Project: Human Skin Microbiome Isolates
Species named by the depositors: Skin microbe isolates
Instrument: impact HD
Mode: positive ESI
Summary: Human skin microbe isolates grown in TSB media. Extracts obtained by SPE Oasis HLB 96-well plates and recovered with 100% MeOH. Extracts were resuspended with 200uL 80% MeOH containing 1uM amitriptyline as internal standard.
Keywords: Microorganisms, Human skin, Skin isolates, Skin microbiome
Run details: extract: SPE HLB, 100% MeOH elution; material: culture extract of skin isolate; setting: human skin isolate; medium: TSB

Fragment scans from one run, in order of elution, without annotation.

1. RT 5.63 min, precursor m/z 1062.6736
86.0645   1
356.2345   1
441.2673   1
469.3234   2
470.3212   1
582.4074   1
583.4108   1
681.4837   1
682.4813   1
685.4468   1
686.4578   1
707.4335   5
708.4396   1
818.4881   3
819.5001   1
894.4485   1
949.5889   1
950.5914   1
1062.6737   100

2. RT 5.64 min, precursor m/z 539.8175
86.0664   23
263.1276   11
283.2493   12
340.3110   32
361.6647   12
362.1890   27
372.7251   19
381.7325   55
382.2325   31
391.1784   11
417.7232   42
418.2242   24
474.2708   21
474.7726   15
483.2740   84
483.7752   56
484.2738   22
497.2763   71
498.2799   22
531.3123   12
536.2755   12
539.8168   100

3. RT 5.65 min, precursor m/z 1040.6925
86.0657   9
199.1630   11
227.1590   27
326.2329   10
328.1770   18
356.2345   75
357.2375   13
360.2048   7
441.2655   51
442.2693   10
459.2761   12
469.3233   100
470.3274   25
554.3518   8
572.3633   11
582.4100   68
583.4139   22
681.4805   34
682.4865   13
685.4510   67
686.4537   23
687.4537   6

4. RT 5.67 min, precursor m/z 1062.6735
356.2326   1
441.2642   1
469.3215   2
685.4567   1
707.4277   6
708.4460   1
818.4892   3
949.5892   2
950.5906   1
1060.6615   1
1062.6729   100

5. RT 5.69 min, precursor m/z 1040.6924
199.1617   13
227.1592   26
245.1709   7
326.2303   7
328.1756   17
356.2348   71
357.2379   15
360.2064   9
441.2654   50
442.2717   8
459.2768   12
469.3235   100
470.3271   26
554.3561   10
572.3636   13
582.4108   68
583.4133   25
584.4143   7
681.4816   37
682.4834   14
685.4508   69
686.4547   24

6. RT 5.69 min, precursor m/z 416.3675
88.0449   7
114.0653   9
132.0765   73
133.0795   8
251.0303   7
311.2840   100
312.2859   30
416.3645   22

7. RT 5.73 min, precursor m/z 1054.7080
199.1618   9
227.1592   26
326.2333   12
328.1762   12
360.2044   8
370.2512   67
371.2540   14
441.2657   55
442.2691   15
459.2772   15
483.3387   100
484.3420   30
554.3536   9
572.3643   13
596.4254   79
597.4276   32
667.4402   8
685.4500   94
686.4529   38
687.4553   10
695.4962   50
696.5003   21

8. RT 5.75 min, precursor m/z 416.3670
70.0322   5
114.0671   10
132.0766   90
133.0791   10
150.0887   6
251.0259   4
311.2841   100
312.2881   23
416.3639   18

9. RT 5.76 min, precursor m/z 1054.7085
86.0655   9
199.1625   10
227.1587   27
229.1024   7
326.2334   10
328.1772   18
360.2054   7
370.2513   73
371.2543   15
441.2661   49
442.2696   11
459.2773   12
483.3394   100
484.3426   27
554.3533   9
572.3636   11
596.4269   72
597.4290   24
685.4513   70
686.4546   25
695.4965   34
696.5004   16

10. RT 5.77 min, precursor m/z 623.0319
287.9353   5
289.9312   7
331.9436   11
333.9395   4
351.9519   7
353.9468   5
393.9632   24
395.9606   5
413.9714   14
415.9660   14
455.9824   21
457.9791   5
475.9894   21
477.9853   40
540.0037   100
541.0078   9
558.0149   33
623.0320   88

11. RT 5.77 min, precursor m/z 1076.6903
370.2507   1
441.2670   1
483.3413   2
484.3411   1
596.4225   1
597.4344   1
685.4523   1
686.4554   1
695.4957   1
707.4309   5
708.4393   2
832.5106   4
833.5143   1
834.5142   1
894.4639   1
963.6025   1
964.6156   1
1074.6753   1
1076.6897   100

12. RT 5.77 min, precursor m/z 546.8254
86.0654   14
362.1953   39
362.6914   14
379.7321   7
380.2307   10
388.7394   36
389.2404   13
415.7231   7
424.7288   29
425.2333   26
433.7407   12
434.2399   12
434.7365   8
447.7261   10
481.2749   17
481.7773   12
482.2822   8
490.2822   80
490.7820   53
491.2794   14
537.8149   9
546.8254   100

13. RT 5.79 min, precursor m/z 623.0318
269.9235   4
287.9341   4
289.9312   6
290.9147   4
331.9438   10
351.9509   8
353.9462   6
393.9635   20
413.9708   14
415.9664   14
455.9823   19
457.9774   7
475.9900   22
477.9844   38
540.0038   100
541.0051   8
558.0148   30
623.0314   87

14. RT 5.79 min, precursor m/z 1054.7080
86.0656   9
199.1620   8
227.1588   26
245.1703   8
326.2336   10
328.1762   15
360.2051   7
370.2509   69
371.2542   16
441.2655   58
442.2682   12
459.2774   11
483.3389   100
484.3427   29
554.3530   10
572.3646   15
596.4262   73
597.4294   25
685.4507   81
686.4541   32
695.4971   41
696.4991   17

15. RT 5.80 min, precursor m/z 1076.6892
370.2484   1
371.2581   1
441.2606   1
463.2675   1
483.3389   1
596.4221   1
597.4283   1
685.4477   1
686.4491   1
695.5007   1
707.4337   4
708.4452   1
709.4355   1
832.5071   3
833.5180   2
834.5148   1
836.4542   1
836.4969   1
963.6069   1
964.6268   1
1074.6749   3
1076.6888   100

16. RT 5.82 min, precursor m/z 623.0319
289.9314   7
331.9439   11
351.9503   8
353.9474   5
373.9571   5
393.9636   21
395.9605   5
413.9698   13
415.9666   13
455.9823   19
457.9791   6
475.9890   22
477.9855   36
540.0039   100
541.0068   9
558.0146   32
623.0313   93

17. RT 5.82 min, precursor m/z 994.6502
199.1616   13
227.1588   34
229.1009   15
245.1716   13
310.1898   29
328.1777   27
328.1996   24
342.1929   17
395.2579   12
423.2792   29
441.2713   53
526.3668   12
536.3643   17
554.3747   46
572.3653   12
653.4481   15
669.4094   13
685.4521   100
686.4540   40
881.5610   15
976.6390   12
994.6502   77

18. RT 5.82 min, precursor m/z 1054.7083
199.1621   12
227.1579   21
245.1693   12
326.2334   12
328.1761   16
370.2509   69
371.2530   18
441.2652   57
442.2705   10
459.2761   14
481.3251   10
483.3392   100
484.3419   35
554.3532   12
572.3666   12
594.4109   11
596.4264   75
597.4301   27
685.4495   85
686.4528   26
695.4971   36
696.5021   16

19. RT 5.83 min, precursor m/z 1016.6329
516.7825   1
707.4291   1
772.4526   1
1016.6308   100

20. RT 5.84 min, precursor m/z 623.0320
269.9230   4
287.9349   5
289.9315   7
290.9146   5
311.9357   4
329.9493   4
331.9441   13
351.9502   8
353.9487   4
373.9552   5
393.9631   22
395.9610   5
413.9706   16
415.9667   15
455.9832   19
457.9780   6
475.9906   22
477.9854   37
540.0031   100
541.0062   11
558.0155   32
623.0314   86

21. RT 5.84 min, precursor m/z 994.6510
86.0659   18
199.1638   20
227.1593   42
229.1026   17
310.1940   30
328.1788   22
328.2003   23
342.1913   20
360.2064   14
423.2787   32
441.2717   51
442.2805   14
536.3630   20
554.3743   51
653.4489   17
667.4449   14
669.4080   16
685.4528   100
686.4548   43
881.5667   20
976.6411   15
994.6479   79

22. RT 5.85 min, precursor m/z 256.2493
88.0451   11
95.0547   2
102.0632   10
116.0798   5
130.0978   3
130.9759   2
158.1343   2
256.2486   100

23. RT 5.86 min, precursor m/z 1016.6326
1016.5007   1
1016.6317   100

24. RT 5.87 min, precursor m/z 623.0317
125.9660   4
269.9229   5
287.9360   4
289.9309   7
290.9153   5
291.9265   5
331.9445   13
351.9504   10
353.9473   5
373.9554   4
393.9633   25
395.9584   4
413.9709   16
415.9674   15
455.9826   19
457.9763   6
475.9893   22
477.9854   36
540.0042   100
541.0076   11
558.0145   36
623.0316   80

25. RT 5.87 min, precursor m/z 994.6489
227.1583   36
229.1027   16
245.1713   15
310.1912   29
328.1787   28
328.1989   36
342.1949   23
395.2604   12
423.2769   31
424.2780   12
441.2841   49
442.2769   14
536.3628   17
554.3720   45
555.3777   12
653.4501   20
669.4043   13
685.4514   100
686.4539   41
881.5649   17
966.6621   15
994.6481   91

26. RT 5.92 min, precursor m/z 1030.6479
523.8060   1
786.4630   1
1030.6479   100

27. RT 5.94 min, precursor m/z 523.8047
86.0650   8
95.0554   8
195.1537   4
311.2863   5
353.1980   5
362.1964   15
362.6985   9
365.7160   27
366.2183   10
366.7155   4
401.7099   32
402.2096   12
410.7165   9
411.2180   4
418.2090   6
425.2400   5
458.2542   4
467.2588   70
467.7609   37
468.2626   15
510.2601   8
523.8038   100

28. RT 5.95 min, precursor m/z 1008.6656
86.0656   12
199.1621   13
227.1594   28
229.1026   15
245.1712   12
324.2067   26
328.1768   24
342.2133   18
360.2045   11
437.2964   25
441.2661   49
455.3071   33
550.3834   16
554.3536   18
568.3943   37
667.4582   20
683.4244   12
685.4510   100
686.4539   38
895.5800   15
990.6549   14
1008.6645   94

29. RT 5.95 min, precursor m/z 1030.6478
523.8067   1
524.3033   1
707.4333   1
786.4675   1
1030.6470   100

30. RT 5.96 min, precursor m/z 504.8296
84.0124   12
86.0653   30
130.0230   12
195.1570   11
199.1616   36
201.1049   28
227.1580   26
229.1017   10
245.1736   13
314.2209   9
324.2086   15
328.1753   16
329.1770   9
342.1972   20
342.2199   16
437.2974   9
441.2664   17
455.3124   9
459.3142   12
501.3713   37
502.3765   99
503.3099   100

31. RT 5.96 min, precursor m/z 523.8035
86.0649   7
95.0563   7
137.1077   6
311.2837   7
312.2853   6
362.1954   19
362.6921   15
363.1927   9
365.7166   34
366.2149   7
366.7153   9
374.7205   8
401.7104   25
402.2120   5
402.7136   7
410.7191   6
411.2169   11
467.2605   53
467.7595   29
468.2682   6
510.2623   12
523.8024   100

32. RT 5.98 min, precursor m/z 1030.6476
707.4301   1
786.4659   1
1030.6472   100

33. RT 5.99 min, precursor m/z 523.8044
86.0647   11
89.0297   6
95.0547   7
109.0734   7
137.1069   6
362.1950   14
365.7173   27
366.2148   6
369.3310   7
401.7132   23
402.2104   20
410.7122   9
458.2577   11
467.2594   46
467.7659   25
468.2614   9
469.2487   17
514.8008   5
521.2490   6
523.8033   100

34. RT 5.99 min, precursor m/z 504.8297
84.0140   5
86.0652   20
195.1542   6
197.1093   5
199.1623   13
201.1054   6
213.1426   7
215.1217   5
227.1596   14
245.1707   6
295.2301   5
324.2064   8
328.1782   10
342.2130   6
343.1973   7
389.2359   5
441.2670   7
459.3250   7
485.2943   6
501.3652   19
502.3784   33
503.3090   100

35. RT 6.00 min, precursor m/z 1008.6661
86.0658   12
199.1617   11
227.1594   28
229.1017   13
245.1721   13
324.2067   28
328.1774   21
342.2130   16
360.2044   11
437.2953   22
441.2655   44
442.2671   10
455.3044   27
550.3829   15
554.3516   17
568.3945   30
667.4559   16
683.4232   11
685.4492   100
686.4537   33
895.5801   15
1008.6650   83

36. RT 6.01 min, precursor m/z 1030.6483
685.4584   1
707.4296   1
1030.6478   100

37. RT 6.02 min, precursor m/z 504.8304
86.0657   6
324.2060   5
342.2263   6
389.2345   8
441.3064   6
455.3018   5
459.3119   8
485.2955   10
501.3705   30
502.3766   69
503.3078   100

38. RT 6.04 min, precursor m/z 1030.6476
227.1646   1
685.4500   1
707.4274   1
1030.6479   100

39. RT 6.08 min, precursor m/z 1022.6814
86.0654   12
199.1620   11
227.1595   26
229.1013   11
328.1767   17
338.2221   22
342.1931   11
356.2356   15
360.2034   11
441.2664   40
442.2708   10
451.3126   19
469.3226   28
554.3539   15
564.3995   14
582.4116   30
681.4800   14
685.4512   100
686.4554   36
909.5983   14
1004.6719   13
1022.6820   92

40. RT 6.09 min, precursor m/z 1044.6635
582.4396   1
1044.6628   100

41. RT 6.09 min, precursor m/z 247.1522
70.0311   7
98.0306   14
107.0320   12
120.0542   20
124.0609   100
148.0628   23
154.0508   22
165.0893   7
172.0906   5

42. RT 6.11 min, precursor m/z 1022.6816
199.1624   12
227.1595   29
229.1022   13
245.1716   11
328.1768   23
338.2235   27
342.1933   15
356.2345   19
360.2048   11
441.2657   47
451.3121   24
469.3229   31
554.3531   15
564.3997   15
582.4104   32
681.4816   15
685.4506   100
686.4535   37
697.4385   11
909.5962   15
1004.6701   13
1022.6808   94

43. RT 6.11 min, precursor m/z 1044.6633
1044.6641   100

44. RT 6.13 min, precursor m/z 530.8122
83.0537   6
86.0665   19
362.1962   19
362.6955   8
372.7207   21
373.2268   18
373.7268   6
408.7236   23
409.2227   23
409.7204   6
410.2233   5
417.7222   14
439.7146   8
466.2670   5
474.2687   57
474.7714   44
475.2664   11
476.2633   6
510.2500   7
522.3119   10
530.8112   100

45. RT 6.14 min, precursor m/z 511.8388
84.0130   36
86.0656   100
102.0258   30
130.0249   30
132.0760   29
185.1446   22
199.1622   76
201.1059   76
209.1719   72
215.0844   20
227.1585   79
229.1025   39
245.1726   18
310.2253   18
326.2320   18
328.1775   45
338.2239   56
342.1922   36
356.2340   38
441.2676   48
451.3089   19
469.3232   21

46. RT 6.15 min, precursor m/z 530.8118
86.0650   19
209.1743   9
362.1940   19
362.6931   5
370.1721   4
372.7249   23
373.2280   28
381.7338   5
408.7159   28
409.2208   15
409.7219   4
417.7193   13
418.2299   4
451.7659   5
465.2571   7
474.2705   36
474.7671   30
475.2646   8
475.7728   6
476.2627   4
510.2600   6
530.8117   100

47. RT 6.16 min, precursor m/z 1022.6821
86.0656   12
199.1624   14
227.1596   31
229.1024   14
245.1715   12
328.1771   24
338.2238   28
342.1930   16
356.2354   21
441.2663   48
442.2686   12
451.3124   24
469.3238   32
554.3538   17
564.3999   15
582.4108   32
681.4813   14
685.4510   100
686.4551   38
909.5961   15
1004.6711   14
1022.6812   88

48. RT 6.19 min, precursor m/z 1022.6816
86.0655   15
199.1619   14
227.1591   35
229.1018   15
245.1717   14
328.1771   27
338.2232   30
342.1926   18
356.2346   23
441.2657   53
451.3126   25
469.3233   34
554.3537   18
564.3994   17
582.4107   36
681.4809   14
685.4509   100
686.4537   40
697.4388   12
909.5964   15
1004.6696   13
1022.6807   88

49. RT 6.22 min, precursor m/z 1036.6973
86.0654   11
199.1617   9
227.1593   25
229.1021   11
328.1771   18
342.1936   14
352.2394   21
370.2509   16
441.2656   39
442.2687   10
465.3281   18
483.3391   26
554.3540   15
578.4142   12
596.4268   28
667.4401   10
685.4509   100
686.4545   38
695.4967   14
923.6111   14
1018.6859   13
1036.6964   94

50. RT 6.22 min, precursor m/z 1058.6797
1058.6793   100

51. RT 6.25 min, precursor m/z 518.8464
84.0132   19
86.0655   67
102.0264   24
130.0252   24
185.1439   16
199.1615   84
200.1656   17
201.1057   39
215.0849   23
223.1900   16
227.1593   100
229.1012   33
245.1716   32
324.2433   22
328.1763   57
342.1942   36
343.1943   15
352.2392   45
353.2437   15
370.2526   36
441.2669   50
483.3378   21

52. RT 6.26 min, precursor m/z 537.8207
86.0645   7
256.2497   13
282.2657   9
283.2542   10
299.0547   6
311.2872   8
355.0588   10
362.1936   13
363.1625   10
366.7263   6
379.7368   12
380.2342   8
415.7220   21
416.2264   19
418.2027   8
424.7334   8
481.2777   41
481.7764   32
482.2789   12
482.7810   7
536.2739   7
537.8212   100

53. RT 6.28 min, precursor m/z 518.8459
84.0139   26
86.0657   100
102.0261   25
130.0236   27
132.0773   22
185.1443   26
199.1613   71
201.1044   47
215.0847   18
223.1878   21
227.1586   95
229.1006   51
240.2164   16
245.1715   18
324.2463   20
328.1773   55
342.1913   32
352.2387   50
370.2520   35
441.2653   55
465.3261   17
517.3247   16

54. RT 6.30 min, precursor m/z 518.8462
84.0112   15
86.0655   65
102.0267   22
130.0252   16
185.1432   18
199.1625   80
200.1624   21
201.1060   43
223.1897   23
227.1585   100
228.1606   17
229.1021   51
245.1724   16
324.2454   18
328.1771   55
342.1898   33
342.2579   21
352.2376   68
353.2436   20
370.2503   51
395.2600   17
441.2645   31

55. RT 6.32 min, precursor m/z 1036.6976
86.0654   12
199.1619   11
227.1592   28
229.1024   13
245.1713   11
328.1771   24
342.1936   16
352.2397   29
360.2047   12
370.2510   20
441.2660   48
465.3281   23
483.3395   33
554.3531   17
578.4156   14
596.4263   32
685.4508   100
686.4539   39
695.4958   15
923.6105   15
1018.6854   12
1036.6968   89

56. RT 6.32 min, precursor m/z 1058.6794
1058.6793   100

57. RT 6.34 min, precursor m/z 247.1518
91.0223   6
98.0303   6
107.0320   13
120.0543   18
124.0610   100
125.0649   9
148.0636   24
153.0415   4
154.0508   17
165.0922   15

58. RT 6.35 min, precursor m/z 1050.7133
86.0654   16
199.1624   17
227.1596   33
229.1020   17
342.1930   38
352.2382   28
360.2039   12
370.2510   19
455.2821   61
465.3283   25
483.3411   34
568.3671   21
578.4153   13
586.3818   15
596.4269   37
699.4663   100
700.4671   36
709.5134   18
824.5474   14
937.6284   22
938.6319   12
1050.7123   78

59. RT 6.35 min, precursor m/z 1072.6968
1058.6708   3
1059.6843   1
1068.6284   1
1069.6510   1
1072.6951   100

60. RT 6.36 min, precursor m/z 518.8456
86.0642   6
199.1613   7
213.1497   4
227.1614   10
296.1806   5
441.2647   4
455.3292   7
473.3330   7
485.2962   10
486.2989   4
499.3136   4
517.3273   100
518.8397   8

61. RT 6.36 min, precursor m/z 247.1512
83.0311   4
98.0298   5
103.0237   6
107.0316   13
120.0548   22
124.0604   100
148.0631   22
154.0509   12
165.0907   12

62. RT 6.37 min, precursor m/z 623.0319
269.9237   4
287.9352   5
289.9328   8
290.9157   4
291.9261   5
329.9488   4
331.9435   14
351.9509   8
353.9480   5
393.9628   22
395.9594   5
413.9706   15
415.9655   15
455.9821   21
457.9788   5
475.9894   23
477.9843   38
478.9830   4
540.0038   100
541.0074   9
558.0151   35
623.0314   93

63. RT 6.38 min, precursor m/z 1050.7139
86.0656   15
227.1591   33
229.1016   18
245.1709   17
342.1913   38
352.2393   33
370.2497   22
409.2760   16
455.2821   50
465.3289   25
483.3405   16
568.3688   18
578.4138   17
596.4254   36
597.4285   14
685.4492   16
699.4681   100
700.4689   38
709.5151   18
937.6281   18
1046.6650   14
1050.7118   96
